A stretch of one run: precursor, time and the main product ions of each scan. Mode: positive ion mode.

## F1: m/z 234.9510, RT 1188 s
mz <- c(217.0685, 216.9358, 216.9185, 203.8715, 199.9615, 198.9303, 188.9414, 188.9062, 184.8800, 172.9577, 172.9310, 140.9074, 139.9219, 136.9295, 132.9062, 118.9210, 95.0815, 84.9600)
intensity <- c(11, 19, 22, 12, 7, 100, 5, 13, 29, 13, 14, 12, 25, 9, 13, 7, 18, 40)

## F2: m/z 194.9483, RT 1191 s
mz <- c(194.9496, 176.9536, 174.8491, 163.0181, 156.9576, 153.8899, 150.9628, 148.9993, 146.9188, 144.9151, 140.9647, 138.9621, 138.8979, 134.9240, 131.0043, 130.9663, 129.9504, 122.9663, 120.9537, 109.0251, 103.0494, 100.9337, 84.9599, 80.9738, 70.9777, 55.9353)
intensity <- c(3, 10, 6, 2, 3, 2, 10, 5, 10, 6, 2, 5, 6, 7, 6, 3, 3, 3, 7, 7, 6, 2, 100, 2, 8, 3)

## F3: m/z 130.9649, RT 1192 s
mz <- c(130.9645, 121.9296, 102.9962, 102.9289, 100.9340, 98.9840, 86.9735, 86.9513, 84.9596)
intensity <- c(42, 5, 7, 3, 6, 2, 9, 13, 100)

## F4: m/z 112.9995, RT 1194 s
mz <- c(112.9999, 95.0084, 84.9595, 81.0475, 75.0017, 71.9268, 68.9827, 66.9602, 57.0687, 56.9732)
intensity <- c(89, 100, 89, 5, 9, 5, 4, 2, 8, 6)

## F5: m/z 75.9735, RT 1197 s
mz <- c(58.0350)
intensity <- c(100)

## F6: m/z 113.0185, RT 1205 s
mz <- c(113.0180, 102.9681, 96.9874, 95.0092, 87.9380, 84.9591, 69.0187, 68.9810, 57.0679)
intensity <- c(100, 5, 3, 73, 3, 99, 4, 7, 2)

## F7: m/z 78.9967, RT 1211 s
mz <- c(78.9958, 61.0729, 61.0272, 61.0157, 60.9863, 59.0054)
intensity <- c(100, 1, 1, 1, 28, 1)

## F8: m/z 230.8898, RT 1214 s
mz <- c(230.8882, 221.9091, 216.9144, 215.1778, 213.0325, 213.0048, 212.9737, 212.9449, 212.9250, 212.8917, 212.8514, 209.1694, 206.0065, 205.9470, 202.8754, 201.2495, 200.9108, 198.9849, 198.9182, 194.9363, 192.9525, 190.9395, 171.0397, 138.9628, 124.0760, 114.9887)
intensity <- c(100, 20, 2, 2, 20, 20, 20, 20, 3, 15, 4, 2, 1, 27, 7, 1, 9, 28, 38, 51, 9, 15, 3, 4, 2, 9)

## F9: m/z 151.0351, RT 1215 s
mz <- c(151.0345, 146.9147, 140.9569, 133.0224, 132.9582, 132.9010, 123.0094, 122.9643, 122.9502, 120.9828, 114.9853, 103.0154, 100.9324, 95.9318, 94.9592, 88.9676, 84.9608, 73.0036)
intensity <- c(38, 6, 2, 10, 100, 3, 2, 4, 7, 2, 4, 2, 3, 8, 4, 18, 3, 2)

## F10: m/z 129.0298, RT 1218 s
mz <- c(111.0425, 100.9321, 97.0038, 96.9607, 92.9484, 85.0133, 84.9600, 83.0460, 83.0058, 79.0125, 72.9373, 68.9819, 64.9770, 56.9422, 55.9320)
intensity <- c(4, 21, 42, 3, 5, 3, 25, 2, 2, 9, 22, 10, 3, 100, 3)

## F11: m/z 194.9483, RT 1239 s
mz <- c(194.9468, 176.9580, 166.9574, 164.9009, 158.9682, 158.9490, 158.9069, 150.9554, 149.0025, 138.9627, 134.9291, 130.9627, 122.9691, 121.0076, 120.9466, 119.8980, 116.9951, 116.9745, 116.9268, 114.9894, 104.9482, 99.1006, 93.0086, 86.1025, 84.9599, 81.0325, 64.9778, 55.9327)
intensity <- c(5, 24, 28, 5, 12, 7, 13, 9, 9, 4, 11, 11, 6, 10, 8, 2, 3, 5, 6, 3, 8, 4, 5, 3, 100, 10, 6, 8)

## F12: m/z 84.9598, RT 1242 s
mz <- c(84.9603, 69.0024, 68.9762, 56.9618)
intensity <- c(100, 1, 14, 11)

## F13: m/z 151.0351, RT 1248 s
mz <- c(132.9819, 132.9542, 122.9448, 119.0075, 118.9767, 118.9180, 116.9399, 114.9891, 104.9905, 104.9566, 103.0144, 101.9304, 101.0088, 100.9309, 100.1142, 94.0639, 94.0112, 88.9995, 88.9682, 88.9114, 86.9538, 84.9589, 73.9390, 72.9381, 68.9816, 64.9493, 56.9422, 55.9334)
intensity <- c(3, 3, 12, 24, 3, 7, 9, 8, 7, 12, 40, 6, 7, 48, 2, 10, 6, 20, 51, 7, 19, 22, 3, 9, 4, 8, 100, 6)

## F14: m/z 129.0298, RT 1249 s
mz <- c(129.0301, 110.9777, 109.0216, 101.9577, 101.0058, 100.9544, 100.9318, 97.0010, 96.9367, 94.9834, 85.0216, 84.9594, 72.9386, 69.0704, 56.9422)
intensity <- c(100, 2, 9, 4, 3, 14, 87, 6, 5, 2, 3, 18, 10, 4, 7)

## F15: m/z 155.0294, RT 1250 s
mz <- c(155.0291, 137.0211, 136.9830, 136.9544, 136.9318, 134.9851, 126.9590, 126.9377, 123.0034, 122.9265, 121.0087, 119.0101, 118.9884, 108.9874, 107.9796, 106.9504, 95.0045, 90.9979, 84.9598, 62.9837)
intensity <- c(91, 27, 19, 9, 20, 4, 6, 5, 100, 6, 3, 9, 4, 3, 7, 3, 5, 4, 5, 2)

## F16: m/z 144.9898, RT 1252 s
mz <- c(144.9925, 136.0043, 135.9590, 131.9385, 127.9724, 127.0363, 126.9858, 124.9707, 116.9937, 116.9559, 115.9269, 103.0378, 101.0059, 100.9636, 99.0412, 98.9872, 97.9603, 88.9307, 85.8788, 84.9596)
intensity <- c(100, 1, 6, 7, 2, 8, 19, 6, 3, 2, 7, 2, 2, 2, 1, 14, 12, 18, 1, 14)

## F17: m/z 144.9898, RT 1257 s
mz <- c(144.9937, 127.0345, 126.9863, 126.9669, 116.9611, 114.9707, 101.9822, 101.0179, 100.9283, 99.0414, 98.9748, 97.0803, 89.0572, 89.0164, 88.9305, 84.9601, 84.9342, 80.9900, 58.0646, 55.0512)
intensity <- c(100, 5, 58, 9, 7, 8, 5, 4, 19, 21, 22, 3, 6, 20, 90, 43, 6, 2, 13, 7)

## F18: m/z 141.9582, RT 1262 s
mz <- c(141.9587, 132.9554, 124.9593, 124.0035, 123.9903, 123.0055, 110.0088, 97.9674, 96.9505, 83.0227, 82.9764, 71.9649, 71.9491)
intensity <- c(100, 7, 2, 11, 9, 6, 33, 68, 10, 10, 5, 1, 9)

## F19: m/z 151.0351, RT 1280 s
mz <- c(151.0349, 134.0395, 133.0281, 132.9970, 132.9578, 132.9022, 130.9917, 122.9463, 120.9486, 118.9733, 115.9687, 114.9860, 101.0077, 94.9623, 94.9326, 88.9675)
intensity <- c(32, 3, 16, 8, 100, 16, 6, 4, 4, 5, 4, 3, 5, 3, 5, 22)

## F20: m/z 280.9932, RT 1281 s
mz <- c(263.8578, 262.8935, 262.8455, 244.9638, 244.9449, 234.8575, 230.9570, 230.8932, 226.9603, 226.9149, 224.8707, 222.8779, 220.9315, 218.8730, 216.9412, 215.8808, 212.9450, 212.1099, 206.8804, 202.8886, 200.8840, 198.9307, 196.9464, 190.8690, 182.9414, 175.9414, 174.8813, 132.8992)
intensity <- c(9, 4, 4, 9, 15, 7, 73, 14, 10, 14, 10, 12, 7, 16, 54, 7, 100, 5, 10, 10, 8, 53, 7, 4, 8, 5, 6, 5)

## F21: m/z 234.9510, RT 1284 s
mz <- c(216.9894, 216.9429, 199.1058, 198.9322, 198.8980, 190.9168, 188.9467, 188.9042, 186.9099, 185.0091, 184.9518, 184.9219, 172.9353, 170.9917, 170.9329, 168.9008, 166.9567, 163.9084, 144.9370, 142.9072, 126.9681, 126.9170, 88.9517, 84.9596, 83.0490)
intensity <- c(8, 82, 4, 100, 22, 8, 15, 37, 6, 9, 18, 9, 9, 19, 18, 9, 11, 15, 5, 10, 10, 2, 14, 24, 11)

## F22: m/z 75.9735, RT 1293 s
mz <- c(66.9923, 66.9838)
intensity <- c(30, 100)

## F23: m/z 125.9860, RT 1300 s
mz <- c(109.0245, 107.9780, 98.0950, 95.0093, 94.0173, 92.9921, 90.9956, 90.0232, 85.9784, 84.9938, 84.9588, 79.9804, 79.0105, 78.0196, 76.0070, 74.9991, 69.9836, 63.0002, 62.9810, 59.0066, 50.0113)
intensity <- c(5, 6, 16, 4, 20, 20, 4, 5, 4, 2, 100, 9, 4, 8, 9, 10, 31, 8, 3, 7, 18)

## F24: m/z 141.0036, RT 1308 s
mz <- c(123.0036, 122.9921, 122.9511, 120.9489, 118.9658, 108.9766, 108.9270, 104.9934, 104.9250, 102.9956, 99.9545, 96.9966, 96.9260, 96.0766, 95.0083, 92.9908, 86.9562, 80.9432, 78.9862, 78.9473, 76.9971, 75.0022, 61.9387, 60.9845, 60.9358, 56.9417, 55.9432, 55.0519)
intensity <- c(12, 8, 21, 9, 11, 46, 19, 39, 6, 7, 9, 7, 11, 10, 100, 35, 4, 9, 10, 7, 6, 24, 9, 11, 4, 6, 7, 12)

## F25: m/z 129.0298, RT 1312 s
mz <- c(118.9171, 110.9204, 109.0261, 107.0085, 100.9318, 97.0035, 95.0816, 94.9874, 92.9776, 92.9477, 87.0411, 85.0246, 84.9603, 84.0103, 83.0086, 82.9874, 80.9561, 79.0155, 78.0010, 76.9970, 72.9359, 68.9994, 68.9815, 67.0191, 58.9597, 56.9421, 55.9337, 52.9450)
intensity <- c(4, 3, 9, 6, 50, 75, 7, 10, 9, 7, 3, 4, 40, 9, 17, 9, 6, 13, 4, 5, 38, 9, 11, 4, 6, 100, 6, 6)

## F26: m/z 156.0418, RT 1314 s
mz <- c(156.0419, 148.9511, 138.9635, 134.9606, 134.9394, 128.9538, 123.0037, 120.9501, 120.0061, 118.9658, 117.9294, 116.9304, 112.0894, 112.0491, 107.9531, 96.9653, 96.0142, 95.0084, 89.9699, 84.9605, 83.9724, 82.9406, 78.9646, 56.9423)
intensity <- c(96, 8, 100, 5, 31, 23, 17, 39, 31, 21, 30, 40, 3, 58, 38, 5, 39, 9, 24, 50, 12, 9, 7, 68)

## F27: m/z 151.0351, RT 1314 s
mz <- c(134.9216, 133.8995, 133.0240, 132.8994, 122.9477, 119.0068, 118.9195, 114.9874, 104.9883, 104.9591, 103.0140, 101.0060, 100.9315, 88.9961, 88.9690, 87.9670, 86.9537, 85.9621, 84.9587, 81.9534, 80.9462, 74.9911, 74.9521, 69.9830, 68.9823, 64.9487, 62.9814, 56.9421)
intensity <- c(4, 8, 9, 5, 7, 5, 11, 11, 7, 27, 67, 7, 100, 18, 85, 14, 60, 6, 8, 9, 4, 11, 3, 5, 39, 8, 7, 78)

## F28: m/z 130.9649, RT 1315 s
mz <- c(130.9650, 112.9221, 102.9974, 102.9704, 100.9306, 86.9701, 84.9593)
intensity <- c(43, 3, 13, 4, 2, 3, 100)

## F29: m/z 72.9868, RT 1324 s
mz <- c(72.9847, 67.9745, 60.9876, 59.4708, 58.9694, 56.9627, 55.0539)
intensity <- c(67, 14, 12, 17, 100, 7, 12)

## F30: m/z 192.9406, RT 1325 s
mz <- c(192.9395, 184.8912, 175.0255, 175.0037, 174.9762, 160.9947, 160.9619, 156.9810, 156.9533, 148.9551, 148.9230, 146.9566, 146.9361, 133.0223, 128.9677, 74.9531)
intensity <- c(100, 6, 12, 14, 8, 8, 13, 2, 16, 9, 11, 11, 32, 7, 5, 8)

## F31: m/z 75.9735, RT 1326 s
mz <- c(75.9714, 56.2541)
intensity <- c(100, 77)

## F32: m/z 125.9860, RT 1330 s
mz <- c(109.0279, 108.0430, 98.9832, 95.9585, 93.0127, 84.9601, 81.0323, 78.0021, 76.0040, 75.0014, 69.9826, 64.9960)
intensity <- c(10, 5, 12, 7, 23, 100, 8, 11, 3, 9, 24, 7)

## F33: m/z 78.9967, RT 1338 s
mz <- c(78.9963, 76.9962, 61.2543, 61.0842, 61.0164, 60.9863, 58.9692, 53.4620)
intensity <- c(100, 7, 1, 1, 1, 37, 12, 1)

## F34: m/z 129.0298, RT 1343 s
mz <- c(115.0127, 100.9310, 98.9333, 97.0031, 96.9609, 92.9456, 92.8976, 85.0237, 84.9586, 83.0804, 72.9373, 68.9827, 56.9421, 55.9340)
intensity <- c(3, 28, 3, 14, 6, 2, 4, 3, 9, 2, 25, 4, 100, 3)

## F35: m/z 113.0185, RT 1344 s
mz <- c(113.0188, 95.0085, 94.9882, 94.9375, 84.9595, 80.9937, 76.9662, 75.0038, 68.9810, 56.9431)
intensity <- c(40, 92, 3, 4, 100, 8, 6, 3, 10, 6)

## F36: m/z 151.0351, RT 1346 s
mz <- c(140.9535, 133.0241, 132.9025, 122.9717, 120.9515, 120.9365, 119.0105, 118.9192, 117.9467, 114.9889, 105.0031, 104.9274, 103.0139, 100.9520, 100.9321, 90.9830, 88.9985, 88.9679, 88.9128, 86.9897, 86.9534, 84.9594, 84.9433, 83.9373, 68.9814, 63.9389, 60.9826, 56.9414)
intensity <- c(6, 12, 3, 4, 5, 7, 3, 9, 4, 22, 18, 7, 51, 10, 44, 15, 26, 100, 15, 7, 40, 8, 5, 4, 16, 5, 5, 51)

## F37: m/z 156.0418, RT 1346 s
mz <- c(156.0433, 141.9591, 128.9617, 121.0943, 120.0021, 119.9702, 119.9563, 119.9267, 112.0502, 108.9767, 104.0087, 103.9728, 100.9324, 98.0381, 96.9949, 96.9675, 96.9330, 95.9400, 89.9670, 84.9619, 83.0480, 81.0119, 80.9641, 78.9853, 66.0173, 65.9470)
intensity <- c(56, 22, 55, 5, 4, 6, 2, 58, 100, 17, 3, 77, 68, 48, 18, 11, 26, 8, 10, 44, 43, 5, 94, 47, 8, 27)

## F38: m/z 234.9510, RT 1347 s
mz <- c(217.2524, 216.9450, 200.0426, 198.9303, 188.9471, 184.8794, 180.9200, 173.9377, 172.9449, 169.9657, 166.0625, 160.0597, 158.9221, 152.9782, 144.9366, 139.0732, 110.8707, 84.9593, 81.0473)
intensity <- c(6, 52, 2, 100, 11, 7, 8, 16, 3, 17, 11, 3, 16, 5, 9, 16, 4, 10, 8)

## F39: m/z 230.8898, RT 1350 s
mz <- c(220.8836, 216.9350, 212.9549, 212.8848, 198.9547, 198.9315, 198.9093, 195.0090, 194.9353, 183.0092, 182.9352, 182.8645, 182.1630, 180.9749, 171.0120, 170.9666, 168.9055, 166.9543, 166.9148, 164.9825, 164.9368, 156.8888, 152.9534, 150.9622, 149.9248, 138.8980, 136.9257, 84.9599)
intensity <- c(12, 8, 21, 8, 8, 33, 11, 12, 45, 15, 42, 4, 3, 100, 5, 8, 7, 18, 3, 6, 5, 38, 11, 34, 24, 12, 5, 89)

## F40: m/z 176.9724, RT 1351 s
mz <- c(176.9715, 172.8807, 168.0810, 168.0517, 168.0352, 158.9915, 158.9686, 158.9485, 148.9530, 145.9299, 144.9900, 144.9405, 135.9272, 132.1020, 130.9967, 130.9649, 93.0118, 84.9595, 82.0277, 69.9858, 56.9394)
intensity <- c(25, 3, 3, 4, 5, 27, 56, 3, 6, 3, 31, 4, 2, 5, 8, 100, 5, 49, 4, 2, 3)

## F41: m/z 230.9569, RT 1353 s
mz <- c(213.2514, 212.9502, 198.9616, 198.9381, 194.9827, 194.9342, 184.9051, 182.9360, 180.9870, 180.9720, 170.9904, 166.9143, 162.9383, 157.8914, 156.8896, 154.9589, 152.9747, 151.9227, 150.9647, 141.0009, 139.9268, 139.0227, 125.9681, 120.9517, 116.9724, 94.9967, 88.9503, 84.9598)
intensity <- c(6, 69, 29, 31, 6, 51, 39, 37, 31, 58, 17, 23, 16, 23, 100, 10, 20, 19, 52, 23, 6, 37, 20, 26, 28, 10, 21, 99)

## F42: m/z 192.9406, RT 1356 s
mz <- c(192.9426, 187.8970, 176.9513, 175.1146, 175.0298, 175.0164, 174.9794, 174.9631, 174.8564, 165.0079, 164.9594, 161.0027, 160.9802, 160.9602, 153.9288, 146.9738, 146.9377, 128.9848, 113.0183, 56.9414)
intensity <- c(100, 5, 1, 1, 6, 4, 29, 31, 4, 1, 18, 4, 16, 4, 2, 12, 30, 2, 3, 6)

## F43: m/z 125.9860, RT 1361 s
mz <- c(108.0454, 107.9245, 92.9916, 90.0181, 87.9932, 84.9596, 84.8788, 81.9629, 81.9462, 79.9817, 77.9425, 77.0161, 76.0062, 75.0021, 69.9813, 67.0479, 62.9284, 56.9639)
intensity <- c(12, 8, 4, 7, 4, 100, 2, 5, 5, 2, 15, 13, 23, 10, 26, 13, 2, 3)

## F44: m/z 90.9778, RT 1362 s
mz <- c(90.9770, 88.9520, 81.9896, 72.9583, 72.9356, 68.0058, 67.9753, 63.0223, 62.9897, 62.9814, 62.9597, 61.0082, 60.9857, 58.9689)
intensity <- c(100, 7, 9, 2, 20, 1, 33, 1, 7, 7, 7, 1, 11, 3)

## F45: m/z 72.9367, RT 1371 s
mz <- c(72.9362, 64.4678, 61.0245, 60.9872, 60.9732, 59.7232, 58.9993, 58.9688, 56.0516, 55.9340, 55.0537)
intensity <- c(100, 30, 2, 59, 27, 2, 2, 59, 46, 8, 44)

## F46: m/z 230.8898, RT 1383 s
mz <- c(213.0126, 212.9437, 200.9447, 200.0140, 198.9542, 198.9296, 194.9334, 185.0005, 182.9348, 180.9878, 180.9717, 170.9624, 166.9594, 157.0807, 156.8888, 154.9232, 152.9012, 150.9652, 149.0045, 148.9466, 148.1090, 145.0789, 138.9134, 136.9301, 130.9971, 112.9034, 84.9604, 83.0295)
intensity <- c(18, 31, 10, 4, 19, 23, 41, 8, 100, 34, 45, 22, 55, 5, 89, 28, 14, 28, 5, 9, 9, 4, 14, 7, 24, 12, 46, 4)

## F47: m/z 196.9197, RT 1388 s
mz <- c(196.9168, 178.9833, 178.9561, 178.9076, 173.9198, 165.0346, 164.9674, 160.9753, 150.9461, 146.9370, 142.9507, 137.0152, 104.9643, 104.9520, 88.9129, 68.9416)
intensity <- c(100, 17, 6, 44, 15, 1, 37, 10, 18, 12, 12, 3, 5, 10, 8, 15)

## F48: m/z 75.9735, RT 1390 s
mz <- c(75.9728, 58.0332, 57.9608)
intensity <- c(100, 52, 50)

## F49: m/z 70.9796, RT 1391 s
mz <- c(70.9805, 56.5052, 55.0180)
intensity <- c(100, 21, 20)

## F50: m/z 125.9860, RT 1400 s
mz <- c(119.8349, 111.0689, 109.0271, 108.0285, 106.0150, 94.0151, 93.0121, 89.9314, 86.9277, 84.9587, 80.9930, 80.9370, 79.0429, 79.0108, 78.9950, 77.0168, 74.9988, 69.9837, 68.9823, 62.9840, 60.9873, 54.9445)
intensity <- c(9, 5, 7, 13, 4, 19, 22, 12, 9, 100, 10, 32, 2, 27, 40, 32, 23, 97, 33, 12, 20, 17)

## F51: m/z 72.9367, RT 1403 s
mz <- c(72.9359, 69.2375, 68.9466, 63.4701, 59.0081, 58.9689, 58.0378, 56.9658, 55.0549)
intensity <- c(81, 5, 3, 5, 4, 83, 20, 32, 100)

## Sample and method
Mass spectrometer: 6545 Q-TOF LC/MS
Study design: Bronchoalveolar lavage fluid from mice with or without induced acute respiratory distress syndrome was analysed by untargeted metabolomics. ARDS mice were treated with engineered extracellular vesicles carrying IL-10 or IL-4, and compared with sham-treated and LPS-only mice and with healthy controls.
Run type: blank
Title: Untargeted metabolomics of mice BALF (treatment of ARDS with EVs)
